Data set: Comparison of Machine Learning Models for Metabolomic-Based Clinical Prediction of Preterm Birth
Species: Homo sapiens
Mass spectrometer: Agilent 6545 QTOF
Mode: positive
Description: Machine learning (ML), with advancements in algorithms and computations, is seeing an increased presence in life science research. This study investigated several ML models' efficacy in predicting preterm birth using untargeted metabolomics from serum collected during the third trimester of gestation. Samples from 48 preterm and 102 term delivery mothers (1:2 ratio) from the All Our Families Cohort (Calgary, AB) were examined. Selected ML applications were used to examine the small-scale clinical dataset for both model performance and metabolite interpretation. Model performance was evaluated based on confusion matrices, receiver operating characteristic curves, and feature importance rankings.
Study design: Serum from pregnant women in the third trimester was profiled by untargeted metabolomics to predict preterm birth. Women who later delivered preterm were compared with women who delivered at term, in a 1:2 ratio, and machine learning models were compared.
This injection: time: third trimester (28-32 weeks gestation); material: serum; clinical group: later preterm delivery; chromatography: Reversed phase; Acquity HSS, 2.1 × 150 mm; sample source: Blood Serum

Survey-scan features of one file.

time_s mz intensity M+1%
276 476.267 5.2e2 -
276 559.814 4.6e2 -
277 673.380 4.1e2 -
277 199.131 3.9e2 -
277 273.130 2.6e2 -
277 255.119 9.2e2 -
277 265.104 3.6e2 -
277 663.874 7.8e2 92
277 117.058 7.3e2 -
277 402.235 4.3e2 -
277 199.033 3.5e2 -
277 386.203 2.5e2 -
277 197.036 1.3e3 -
277 117.549 9.8e2 -
277 169.042 8.2e2 -
277 139.012 7.8e2 -
277 209.078 6.8e2 -
277 128.107 6.3e2 -
277 165.010 5.1e2 -
277 414.235 3.8e2 -
278 150.089 5.4e2 -
278 102.046 5.1e2 -
278 239.070 4.0e2 -
278 104.046 4.9e2 -
278 211.143 3.8e2 -
278 586.358 2.3e2 -
278 239.088 9.3e2 -
279 225.073 1.1e3 -
279 221.078 4.0e2 -
279 451.250 3.8e2 -
279 664.877 3.7e2 -
279 532.302 4.5e2 -
279 476.768 3.1e2 -
280 615.347 4.7e2 -
280 195.099 1.4e3 -
280 694.891 3.0e2 -
280 929.543 3.0e2 -
281 183.063 1.3e3 -
281 531.801 5.8e2 -
281 233.114 4.7e2 -
281 420.293 3.3e2 -
281 205.044 6.1e2 -
281 672.879 4.2e2 -
282 207.099 6.3e2 -
282 719.408 8.7e2 86
282 127.073 5.2e2 -
282 283.150 4.8e2 -
282 144.549 4.2e2 -
282 283.007 4.1e2 -
282 273.130 3.5e2 -
282 471.736 8.6e2 67
282 143.036 8.4e2 -
282 261.156 3.9e2 -
282 211.057 3.7e2 -
282 250.143 3.4e2 -
283 291.080 6.2e2 -
283 257.135 5.3e2 -
283 728.412 5.1e2 -
283 386.203 4.9e2 -
283 587.836 3.7e2 -
283 625.373 3.5e2 -
283 943.988 3.2e2 -
283 335.135 1.0e3 -
283 775.443 7.3e2 -
283 783.947 5.0e2 -
283 304.180 3.6e2 -
283 622.354 3.0e2 -
284 569.313 1.3e3 26
284 103.054 4.4e2 -
284 728.915 4.2e2 -
284 106.004 3.8e2 -
284 211.130 2.7e2 -
284 219.099 4.9e2 -
284 750.424 3.1e2 -
284 624.369 9.0e2 -
284 452.736 7.4e2 58
284 323.122 4.9e2 -
285 411.829 4.6e2 -
285 670.881 4.5e2 75
285 784.448 4.0e2 -
285 597.766 8.5e2 54
285 608.756 7.2e2 73
285 774.942 6.4e2 -
285 831.478 4.0e2 -
285 726.917 4.0e2 78
285 736.438 3.4e2 -
285 461.219 3.4e2 -
285 806.462 2.9e2 -
285 223.093 4.1e2 -
286 411.496 6.7e2 -
286 427.741 5.4e2 -
286 383.130 1.4e3 17
286 735.436 8.0e2 -
286 525.739 7.5e2 51
286 363.477 7.1e2 -
286 642.869 5.9e2 -
286 830.476 5.9e2 -
286 677.396 4.7e2 -
286 839.481 4.2e2 -
286 253.140 4.1e2 -
286 544.712 3.7e2 -
286 657.875 2.5e2 -
286 483.776 5.3e2 -
286 283.114 4.7e2 -
286 382.485 4.3e2 -
287 121.088 4.8e2 -
287 587.335 5.2e2 -
287 775.945 4.0e2 -
287 255.120 9.2e2 -
287 251.175 8.2e2 -
287 239.088 6.1e2 -
287 209.114 5.8e2 -
287 449.838 5.1e2 -
287 554.250 4.5e2 -
287 260.185 3.5e2 -
287 414.235 3.2e2 -
288 886.010 4.5e2 66
288 726.415 4.0e2 -
288 839.982 3.7e2 -
288 199.094 3.4e2 -
288 895.515 3.4e2 -
288 781.950 3.2e2 -
288 131.001 3.1e2 -
288 666.269 7.8e2 69
288 391.192 6.3e2 -
288 643.370 4.2e2 -
288 655.279 7.0e2 68
288 864.407 6.6e2 -
288 698.402 5.7e2 -
288 345.151 4.2e2 -
288 513.302 3.4e2 -
289 886.511 4.7e2 63
289 432.707 3.9e2 -
289 837.482 3.2e2 -
289 269.135 1.0e3 -
289 306.206 1.0e3 -
289 830.978 5.5e2 -
289 161.057 3.7e2 -
289 791.999 3.3e2 -
289 272.185 3.1e2 -
289 942.045 4.2e2 -
289 252.156 3.6e2 -
289 580.345 2.7e2 -
290 782.449 3.7e2 -
290 197.078 3.5e2 -
290 565.225 2.5e2 -
290 538.808 1.2e3 26
290 676.669 6.6e2 84
290 475.323 5.7e2 -
290 212.125 4.0e2 -
290 123.080 3.8e2 -
290 490.282 2.9e2 -
290 421.239 1.4e3 -
290 613.339 5.8e2 -
290 179.067 3.8e2 -
290 595.346 3.4e2 -
290 86.517 3.0e2 -
290 950.546 2.9e2 -
291 943.559 1.4e3 -
291 181.083 9.6e2 -
291 318.164 7.3e2 -
291 698.904 4.2e2 -
291 941.543 3.5e2 91
291 201.112 3.4e2 -
291 483.275 9.4e2 -
291 753.937 4.2e2 95
291 838.484 2.7e2 -
291 317.156 6.3e2 -
291 297.180 4.4e2 -
291 224.126 4.2e2 -
292 172.133 4.1e2 -
292 209.078 3.1e2 -
292 944.562 7.2e2 -
292 846.502 4.9e2 57
292 191.068 3.5e2 -
292 193.083 3.0e2 -
292 837.985 3.9e2 -
292 788.464 3.5e2 71
292 122.096 3.5e2 -
293 225.109 1.4e3 -
293 957.568 3.9e2 -
293 809.470 3.5e2 104
293 372.225 6.0e2 -
293 153.055 7.8e2 -
293 352.164 7.6e2 -
293 943.990 3.0e2 -
293 997.579 2.9e2 -
294 140.107 3.3e2 -
294 539.310 8.0e2 -
295 594.844 9.5e2 -
295 182.087 3.7e2 -
295 649.876 1.1e3 36
295 283.114 4.0e2 -
295 184.003 3.2e2 -
296 594.343 1.2e3 -
296 199.093 5.4e2 -
296 486.190 4.3e2 -
296 243.120 7.6e2 -
296 91.006 4.1e2 -
296 340.177 7.5e2 -
297 435.219 3.9e2 -
297 865.505 3.4e2 -
297 255.119 7.2e2 -
297 109.064 5.2e2 -
298 650.378 9.0e2 -
298 414.201 4.8e2 -
298 90.008 4.4e2 -
298 169.085 3.9e2 -
298 356.881 3.9e2 -
298 140.094 8.5e2 -
298 705.912 8.4e2 -
299 465.265 9.5e2 -
299 279.180 7.1e2 -
299 213.146 5.6e2 -
299 601.350 4.0e2 -
299 214.062 3.5e2 -
299 943.989 2.7e2 -
299 817.480 5.5e2 -
299 382.187 3.1e2 -
300 705.411 1.0e3 -
300 165.089 7.5e2 -
300 545.816 3.0e2 -
300 761.447 8.4e2 -
300 656.884 3.6e2 -
301 231.122 5.4e2 -
301 91.006 4.0e2 -
301 175.073 4.6e2 -
301 712.418 3.2e2 -
301 767.951 3.1e2 -
301 122.096 2.7e2 -
301 760.945 8.4e2 53
301 872.514 6.6e2 -
302 816.479 9.5e2 78
302 823.484 2.6e2 -
302 362.190 7.5e2 -
303 111.080 8.6e2 -
303 235.093 8.0e2 -
303 706.413 5.0e2 -
303 279.120 3.7e2 -
303 184.003 3.4e2 -
303 928.048 6.2e2 -
303 768.453 3.0e2 -
303 237.109 3.0e2 -
303 114.091 5.9e2 -
304 153.091 4.4e2 -
304 927.546 6.3e2 61
304 219.098 5.8e2 -
304 983.080 3.9e2 120
305 271.150 1.1e3 -
305 401.176 4.3e2 -
305 244.107 3.6e2 -
305 150.089 9.0e2 -
305 361.182 7.0e2 -
305 211.093 3.9e2 -
305 188.164 3.6e2 -
305 221.114 9.3e2 -
306 872.012 6.6e2 70
306 223.093 4.5e2 -
306 159.535 3.5e2 -
306 253.140 2.7e2 -
306 509.291 5.7e2 -
306 737.431 3.5e2 -
306 984.082 3.2e2 -
306 279.083 8.7e2 -
306 177.088 8.4e2 -
306 104.043 4.0e2 -
306 237.109 2.7e2 -
307 384.203 5.3e2 -
307 189.089 7.9e2 -
307 124.557 6.8e2 -
307 153.091 3.1e2 -
307 213.146 3.7e2 -
307 145.070 3.0e2 -
308 207.063 1.0e3 -
309 682.239 5.7e2 -
309 212.058 3.9e2 -
309 287.146 3.8e2 -
309 663.266 5.4e2 69
309 674.257 4.7e2 -
309 267.121 2.6e2 -
310 682.740 3.3e2 -
310 329.155 3.3e2 -
310 774.454 4.1e2 -
311 165.089 4.9e2 -
311 247.093 4.6e2 -
311 163.550 4.1e2 -
311 122.096 2.8e2 -
311 235.093 3.6e2 -
311 214.917 4.2e2 -
312 406.215 4.9e2 -
312 249.109 4.0e2 -
312 110.008 3.7e2 -
312 106.005 3.6e2 -
312 164.104 1.0e3 -
312 240.120 8.1e2 -
312 405.208 6.9e2 -
312 267.156 3.6e2 -
313 107.512 5.6e2 -
313 356.881 3.0e2 -
313 293.135 2.6e2 -
314 135.044 7.6e2 -
314 128.026 3.9e2 -
314 194.117 5.6e2 -
314 263.125 4.0e2 -
314 279.119 2.5e2 -
314 848.497 3.0e2 -
315 123.057 7.4e2 -
315 491.824 3.7e2 -
315 943.988 3.6e2 -
315 90.008 3.3e2 -
315 811.476 3.0e2 -
315 255.120 1.2e3 -
315 291.111 1.1e3 -
315 217.107 4.1e2 -
315 269.135 3.8e2 -
315 207.159 8.8e2 -
315 295.151 5.1e2 -
315 725.743 4.6e2 -
315 885.521 3.8e2 -
315 747.723 3.6e2 -
315 252.128 3.6e2 -
316 728.749 7.9e2 71
316 736.732 6.1e2 51
316 739.739 5.8e2 58
316 491.490 5.5e2 -
316 753.739 3.2e2 -
316 243.120 2.6e2 -
316 731.757 7.9e2 76
316 283.114 1.3e3 -
316 130.122 6.2e2 -
316 750.730 5.1e2 -
316 742.750 4.1e2 72
316 267.120 3.5e2 -
317 231.146 8.1e2 -
317 70.991 3.2e2 -
318 127.073 3.9e2 -
318 321.129 9.4e2 -
318 353.119 5.4e2 -
318 227.088 3.1e2 -
318 239.125 3.0e2 -
319 329.155 5.6e2 -
319 261.109 1.4e3 -
319 91.007 4.0e2 -
319 327.140 3.4e2 -
319 115.962 3.1e2 -
320 122.096 3.0e2 -
320 479.281 1.4e3 24
320 257.136 5.8e2 -
320 214.917 3.5e2 -
320 186.149 3.3e2 -
321 267.156 6.0e2 -
321 450.240 2.7e2 -
321 245.114 1.2e3 -
321 449.234 4.8e2 -
321 211.093 3.2e2 -
321 231.022 4.9e2 -
321 146.980 2.8e2 -
322 223.093 7.4e2 -
322 325.124 1.4e3 -
322 221.114 7.2e2 -
323 153.091 4.8e2 -
323 192.942 3.0e2 -
323 243.120 6.7e2 -
323 249.109 3.8e2 -
323 293.135 3.3e2 -
324 447.217 4.0e2 -
324 218.211 1.4e3 -
324 285.130 1.2e3 -
324 209.048 4.2e2 -
325 225.110 7.8e2 -
325 182.984 4.0e2 -
325 356.881 3.7e2 -
325 223.130 5.8e2 -
325 197.117 4.7e2 -
325 184.003 4.0e2 -
325 257.136 3.4e2 -
326 630.740 8.3e2 72
326 619.750 1.3e3 76
326 237.109 7.8e2 -
326 197.078 7.4e2 -
326 219.059 3.5e2 -
327 638.723 1.3e3 82
327 90.008 4.7e2 -
327 127.539 2.6e2 -
327 523.307 8.1e2 -
327 247.086 5.8e2 -
327 107.070 3.4e2 -
328 101.043 3.7e2 -
328 279.119 8.1e2 -
328 221.078 4.1e2 -
329 223.169 5.8e2 -
329 359.008 4.6e2 -
329 241.103 4.5e2 -
329 123.081 4.1e2 -
329 193.997 3.1e2 -
330 191.068 1.2e3 -
330 183.063 4.7e2 -
330 273.169 1.4e3 -
331 139.006 9.0e2 -
331 171.101 8.1e2 -
